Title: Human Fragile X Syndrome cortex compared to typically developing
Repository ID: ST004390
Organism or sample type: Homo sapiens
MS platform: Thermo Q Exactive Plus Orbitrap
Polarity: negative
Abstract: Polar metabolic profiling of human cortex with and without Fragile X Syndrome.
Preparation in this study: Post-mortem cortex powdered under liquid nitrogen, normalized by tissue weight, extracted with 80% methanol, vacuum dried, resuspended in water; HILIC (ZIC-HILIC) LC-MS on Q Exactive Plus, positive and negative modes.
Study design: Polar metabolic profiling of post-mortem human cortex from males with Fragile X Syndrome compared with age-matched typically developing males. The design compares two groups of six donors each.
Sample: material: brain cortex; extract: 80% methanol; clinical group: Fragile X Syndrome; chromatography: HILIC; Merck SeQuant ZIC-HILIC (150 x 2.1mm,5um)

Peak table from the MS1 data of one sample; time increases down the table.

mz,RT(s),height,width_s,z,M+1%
345.104,458,7.0e4,10,-,-
296.952,458,6.8e4,14,-,-
268.105,458,5.2e4,19,-,-
103.002,458,4.0e4,15,-,-
100.984,458,4.0e4,20,-,-
150.055,458,3.7e4,43,-,-
88.003,458,3.7e4,17,-,-
272.062,458,3.5e4,10,-,-
180.059,458,3.4e4,10,-,-
462.129,458,3.8e4,12,-,-
324.098,459,3.4e5,16,-,-
252.055,459,2.7e5,13,-,-
120.011,459,2.6e5,13,-,-
119.034,459,1.8e5,7,-,-
80.964,459,1.3e5,26,-,-
231.070,459,9.4e4,18,-,-
74.992,459,7.7e4,114,-,-
84.044,459,7.1e4,16,-,-
110.974,459,6.6e4,25,-,-
143.034,459,5.6e4,42,-,-
219.027,459,3.9e4,13,-,-
153.016,459,3.6e4,22,-,-
179.055,460,3.3e5,25,-,-
161.056,460,1.6e5,32,-,-
232.094,460,1.6e5,33,-,-
221.051,460,7.6e4,10,-,-
189.131,460,4.6e4,120,-,-
124.039,460,3.1e4,38,-,-
363.023,461,1.8e5,20,-,-
273.121,461,1.0e5,23,-,-
385.133,461,3.5e4,9,-,-
99.007,462,2.7e5,10,-,-
163.060,462,1.9e5,20,-,-
212.056,462,7.9e4,20,-,-
115.039,462,7.2e4,76,-,-
78.965,462,6.4e4,118,-,-
223.028,462,5.2e4,18,-,-
137.060,462,3.9e4,42,-,-
243.033,462,3.8e4,10,-,-
239.115,462,1.1e5,13,1,16
362.027,462,4.9e4,19,-,-
279.047,462,4.4e4,13,-,-
207.068,463,1.1e5,20,-,-
170.832,463,1.0e5,14,-,-
168.835,463,6.7e4,16,-,-
172.829,463,5.0e4,16,-,-
190.071,463,4.2e4,12,-,-
375.067,463,4.2e4,9,-,-
300.130,463,3.3e4,6,-,-
216.036,463,2.9e4,9,-,-
255.822,464,1.6e5,7,-,-
344.110,464,5.8e4,16,1,14
239.030,464,5.4e4,10,-,-
257.819,465,1.3e5,7,-,-
438.175,465,8.1e4,14,-,-
89.020,465,6.9e4,19,-,-
259.816,465,6.1e4,7,-,-
259.093,465,3.2e4,17,-,-
145.013,466,3.0e5,9,-,-
78.958,466,3.0e5,7,-,-
208.934,466,1.1e5,26,-,-
89.026,466,9.2e4,24,-,-
188.067,466,5.7e4,33,-,-
396.095,466,4.2e4,19,-,-
177.040,466,4.1e4,22,-,-
89.050,466,3.2e4,29,-,-
291.092,468,1.7e5,14,1,19
350.090,468,4.5e4,14,-,-
373.141,468,1.3e5,16,1,15
245.125,468,1.0e5,16,-,-
317.064,468,3.1e4,6,-,-
189.087,469,3.5e5,17,1,11
326.065,469,2.4e5,11,-,-
106.040,469,2.0e5,6,-,-
85.028,469,1.8e5,33,-,-
360.087,469,1.3e5,24,1,21
284.049,469,1.1e5,17,-,-
132.056,469,6.5e4,4,-,-
213.088,469,4.4e4,32,-,-
165.047,469,4.3e4,7,-,-
165.032,469,4.1e4,13,-,-
221.050,469,3.4e4,4,-,-
199.133,469,3.0e4,9,-,-
293.082,469,4.5e4,16,-,-
185.012,471,1.3e5,24,-,-
94.924,471,8.7e4,19,-,-
366.057,471,7.5e4,10,1,11
328.062,471,7.2e4,10,1,13
279.089,471,4.9e4,15,-,-
498.164,471,1.4e5,16,-,-
260.998,471,1.1e5,10,-,-
609.131,471,3.8e4,17,-,-
350.031,471,3.1e4,17,-,-
566.205,471,3.0e4,14,-,-
130.061,472,3.5e5,6,-,-
335.065,472,2.2e5,18,1,13
607.134,472,4.3e4,19,-,-
309.077,472,4.1e4,16,-,-
227.067,472,3.7e4,11,-,-
331.174,472,3.4e4,19,-,-
249.044,472,3.4e4,10,-,-
430.145,472,1.1e5,14,-,-
497.167,472,3.6e4,17,-,-
78.917,473,2.6e5,20,-,-
428.145,473,1.8e5,14,-,-
290.991,473,1.5e5,12,-,-
262.996,473,1.2e5,11,-,-
92.927,473,1.1e5,19,-,-
270.946,473,1.1e5,15,-,-
193.815,473,6.1e4,24,-,-
217.119,473,4.6e4,17,-,-
267.035,473,4.4e4,19,-,-
245.078,473,4.4e4,11,-,-
100.039,473,3.6e4,19,-,-
164.115,473,3.3e4,6,-,-
270.109,473,3.3e4,21,-,-
327.068,473,3.2e4,13,-,-
565.202,474,1.4e5,14,-,-
170.045,475,1.6e5,16,-,-
134.893,475,1.4e5,21,-,-
219.051,475,6.6e4,14,-,-
300.130,475,5.3e4,9,-,-
158.846,475,4.0e4,7,-,-
412.072,475,3.9e4,14,-,-
383.052,475,3.8e4,13,-,-
98.060,475,3.8e4,11,-,-
175.012,475,3.6e4,14,-,-
212.020,475,3.4e4,11,-,-
245.056,475,3.3e4,7,-,-
288.993,475,1.3e5,13,-,-
261.055,475,9.9e4,16,1,9
319.003,475,5.2e4,13,-,-
273.145,475,3.2e4,11,-,-
80.915,476,3.4e5,20,-,-
85.028,476,2.4e5,30,-,-
83.012,476,1.1e5,37,-,-
206.030,476,1.0e5,34,-,-
381.084,476,9.9e4,26,-,-
364.136,476,6.4e4,11,-,-
136.891,476,5.6e4,20,-,-
210.931,476,4.9e4,20,-,-
220.082,476,4.8e4,16,-,-
206.162,476,4.0e4,13,-,-
312.044,476,3.3e4,17,-,-
248.054,476,3.2e4,6,-,-
226.984,476,3.0e4,9,-,-
426.130,477,1.5e5,12,-,-
313.041,477,1.2e5,14,-,-
246.056,477,5.4e4,24,-,-
191.067,478,3.4e5,19,-,-
245.114,478,2.0e5,28,-,-
149.044,478,1.8e5,23,-,-
220.048,478,1.7e5,20,-,-
308.116,478,1.5e5,7,-,-
272.944,478,9.6e4,16,-,-
249.109,478,7.8e4,14,-,-
766.109,478,7.4e4,29,-,-
192.988,478,7.1e4,31,-,-
806.278,478,7.0e4,17,-,-
551.172,478,5.8e4,16,-,-
72.008,478,3.9e4,11,-,-
253.130,478,1.9e5,14,1,13
321.001,478,6.0e4,10,-,-
278.054,478,4.9e4,16,-,-
409.079,478,3.5e4,10,-,-
311.136,478,3.0e4,19,-,-
71.012,479,2.3e5,41,-,-
228.064,479,1.7e5,17,-,-
201.801,479,1.5e5,24,-,-
110.071,479,1.4e5,11,-,-
382.550,479,1.1e5,30,-,-
230.019,479,1.0e5,16,-,-
167.011,479,1.0e5,20,-,-
289.124,479,9.5e4,20,-,-
137.035,479,9.4e4,14,-,-
397.115,479,7.8e4,11,1,14
336.111,479,6.5e4,10,-,-
168.042,479,6.2e4,16,-,-
259.105,479,6.1e4,20,-,-
243.027,479,5.0e4,14,-,-
103.998,479,5.0e4,13,-,-
155.010,479,4.5e4,13,-,-
174.040,479,4.4e4,11,-,-
373.173,479,4.3e4,20,-,-
300.085,479,4.3e4,20,-,-
391.018,479,4.0e4,19,-,-
121.049,479,3.8e4,9,-,-
227.992,479,3.3e4,21,-,-
549.175,479,1.5e5,17,1,27
487.148,479,7.3e4,14,1,18
318.131,479,4.8e4,13,-,-
221.066,479,3.6e4,11,-,-
394.147,479,3.6e4,10,-,-
328.125,479,3.1e4,10,-,-
132.867,481,3.4e5,31,-,-
239.077,481,3.0e5,17,-,-
96.968,481,2.8e5,21,-,-
93.044,481,2.1e5,16,-,-
112.987,481,1.9e5,24,-,-
217.029,481,1.4e5,16,-,-
213.016,481,1.2e5,19,-,-
136.862,481,1.1e5,29,-,-
346.127,481,1.1e5,20,-,-
155.058,481,1.0e5,14,-,-
456.141,481,9.2e4,11,-,-
232.082,481,8.9e4,17,-,-
282.092,481,6.4e4,17,-,-
209.989,481,5.8e4,20,-,-
158.846,481,4.7e4,9,-,-
182.058,481,3.8e4,10,-,-
243.077,481,3.6e4,10,-,-
307.097,481,3.4e4,13,-,-
346.090,481,3.1e4,26,-,-
411.165,481,1.6e5,12,1,17
311.038,481,1.2e5,14,-,-
264.055,481,8.4e4,21,-,-
375.154,481,7.5e4,11,-,-
279.102,481,5.3e4,13,-,-
258.100,481,4.5e4,14,-,-
428.109,482,2.6e5,14,1,14
145.061,482,2.5e5,4,-,-
181.026,482,2.1e5,20,-,-
125.000,482,1.8e5,19,-,-
131.034,482,1.5e5,45,-,-
680.245,482,1.3e5,13,1,26
347.075,482,1.1e5,16,-,-
147.040,482,4.5e4,9,-,-
396.046,482,4.4e4,14,-,-
261.120,482,4.0e4,17,-,-
354.073,482,3.2e4,20,-,-
513.198,482,3.1e4,14,-,-
425.138,482,3.0e4,9,-,-
423.142,482,5.3e4,13,-,-
349.072,482,3.5e4,14,-,-
204.033,483,1.2e5,13,-,-
190.035,483,1.2e5,33,-,-
241.072,483,8.6e4,17,-,-
317.112,483,8.1e4,19,1,33
165.032,483,5.7e4,7,-,-
82.065,483,4.0e4,9,-,-
216.051,483,3.6e4,6,-,-
603.159,484,1.5e5,14,1,19
292.085,484,8.8e4,12,-,-
424.033,484,6.5e4,11,-,-
345.142,484,3.3e4,18,-,-
242.090,484,3.0e4,13,-,-
210.982,485,2.8e5,24,-,-
302.101,485,2.6e5,19,-,-
134.864,485,2.0e5,27,-,-
554.211,485,1.8e5,11,1,20
218.077,485,1.4e5,27,-,-
644.268,485,1.1e5,13,1,24
412.114,485,7.5e4,17,-,-
170.999,485,5.8e4,7,-,-
158.081,485,4.3e4,18,-,-
254.698,485,3.7e4,6,-,-
238.075,485,3.7e4,13,-,-
413.111,485,2.9e5,21,1,19
164.835,486,2.6e5,23,-,-
188.020,486,1.9e5,17,-,-
168.035,486,1.5e5,11,-,-
297.108,486,1.1e5,10,-,-
136.050,486,7.9e4,13,-,-
211.001,486,7.7e4,14,-,-
365.052,486,6.1e4,18,-,-
83.024,486,5.6e4,7,-,-
108.019,486,4.9e4,7,-,-
690.317,486,4.6e4,10,1,25
360.070,486,4.3e4,19,-,-
222.053,486,3.8e4,11,-,-
245.958,486,3.3e4,17,-,-
540.054,486,1.8e5,28,1,18
662.102,488,1.0e5,30,1,30
165.032,488,8.5e4,6,-,-
190.017,488,7.6e4,17,-,-
284.089,488,6.9e4,26,1,14
142.050,488,5.3e4,21,-,-
88.996,488,4.4e4,36,-,-
104.034,488,4.1e4,14,-,-
303.104,488,3.6e4,13,-,-
324.058,488,4.1e4,13,-,-
299.105,488,3.8e4,9,-,-
339.074,489,2.7e5,9,1,11
173.081,489,1.4e5,65,-,-
338.078,489,8.2e4,9,-,-
559.248,489,6.1e4,10,-,-
354.093,489,3.2e4,13,-,-
152.043,490,2.5e5,17,-,-
247.059,490,2.0e5,10,-,-
97.027,490,1.3e5,16,-,-
170.041,490,7.6e4,16,-,-
186.019,490,5.9e4,13,-,-
518.235,490,5.8e4,10,1,20
262.104,490,5.6e4,20,-,-
185.117,490,5.0e4,40,-,-
113.059,490,4.0e4,6,-,-
173.117,490,3.2e4,11,-,-
168.017,490,3.2e4,6,-,-
353.090,491,2.3e5,13,-,-
649.304,491,1.0e5,9,1,25
263.071,491,6.5e4,18,-,-
131.058,492,1.4e5,18,-,-
414.171,492,7.8e4,11,1,26
384.120,492,7.3e4,14,-,-
352.093,492,6.6e4,13,-,-
162.957,492,6.0e4,44,-,-
213.185,492,5.9e4,26,-,-
523.271,492,5.6e4,13,-,-
113.047,492,5.3e4,11,-,-
171.066,492,5.0e4,13,-,-
127.075,492,4.7e4,14,-,-
148.043,492,4.4e4,14,-,-
212.085,492,4.0e4,11,-,-
540.217,492,3.3e4,13,-,-
310.126,492,3.0e4,6,-,-
284.117,492,7.8e4,13,-,-
299.087,492,7.5e4,13,-,-
654.340,492,5.6e4,13,1,33
283.101,492,5.4e4,10,-,-
147.029,493,3.1e5,57,-,-
261.132,493,2.8e5,11,1,20
269.014,493,2.5e5,13,-,-
124.987,493,1.4e5,34,-,-
144.001,493,1.3e5,28,-,-
392.201,493,8.5e4,11,1,15
346.991,493,6.4e4,14,-,-
268.018,493,6.2e4,13,-,-
304.079,493,5.3e4,9,-,-
442.168,493,4.9e4,16,-,-
201.112,493,3.9e4,6,-,-
137.060,493,3.9e4,6,-,-
206.162,493,3.4e4,9,-,-
341.150,494,9.0e4,15,1,21
386.120,494,4.1e4,16,-,-
241.091,494,3.0e4,13,-,-
144.065,495,2.9e5,6,-,-
89.036,495,1.4e5,17,-,-
195.039,495,1.1e5,11,-,-
276.131,495,1.0e5,10,-,-
355.136,495,9.3e4,10,-,-
185.154,495,6.1e4,6,-,-
192.033,495,5.8e4,6,-,-
145.086,495,5.6e4,21,-,-
793.172,495,4.1e4,11,-,-
117.054,495,3.8e4,13,-,-
471.105,495,3.4e4,14,-,-
369.084,495,2.1e5,14,-,-
174.076,496,1.5e5,21,-,-
145.049,496,1.4e5,21,-,-
94.037,496,1.1e5,192,-,-
202.082,496,8.7e4,30,-,-
325.125,496,7.2e4,14,-,-
135.044,496,6.6e4,60,-,-
239.016,496,5.4e4,9,-,-
138.018,496,5.3e4,14,-,-
250.039,496,3.9e4,16,-,-
538.271,496,3.3e4,10,-,-
150.055,496,3.0e4,13,-,-
327.141,496,3.0e4,7,-,-
378.104,496,6.6e4,17,-,-
298.101,496,4.9e4,11,-,-
357.152,498,3.0e5,10,1,15
337.089,498,2.6e5,11,-,-
257.078,498,2.3e5,13,1,17
139.983,498,2.3e5,16,-,-
87.044,498,2.2e5,23,-,-
385.116,498,2.1e5,16,-,-
145.118,498,1.8e5,7,-,-
125.017,498,1.4e5,17,-,-
129.054,498,1.2e5,37,-,-
89.020,498,1.1e5,10,-,-
429.170,498,9.1e4,11,1,34
457.168,498,8.9e4,12,-,-
185.081,498,8.7e4,187,-,-
336.105,498,6.9e4,12,-,-
241.012,498,6.6e4,14,-,-
407.201,498,6.1e4,9,-,-
86.023,498,6.1e4,30,-,-
343.051,498,5.6e4,16,-,-
259.057,498,5.1e4,14,-,-
386.150,498,4.7e4,13,-,-
370.088,498,4.2e4,13,-,-
199.097,498,4.0e4,17,-,-
220.146,498,3.8e4,12,-,-
309.109,498,3.6e4,21,-,-
301.022,498,3.3e4,11,-,-
315.056,498,3.3e4,10,-,-
275.071,498,3.1e4,20,-,-
669.340,498,3.7e4,10,1,33
145.042,499,1.9e5,6,-,-
298.028,499,1.5e5,11,-,-
145.077,499,1.5e5,4,-,-
368.088,499,8.2e4,10,-,-
295.032,499,6.7e4,14,-,-
314.087,499,6.0e4,13,-,-
228.081,499,4.5e4,13,-,-
120.011,499,4.4e4,13,-,-
499.108,499,4.4e4,10,-,-
201.112,499,4.4e4,6,-,-
387.153,499,3.8e4,10,-,-
